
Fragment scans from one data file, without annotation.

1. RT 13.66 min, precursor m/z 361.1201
mz_array: [121.0284, 138.9945, 233.0364, 361.1201]
intensity_array: [456, 999, 736, 290]
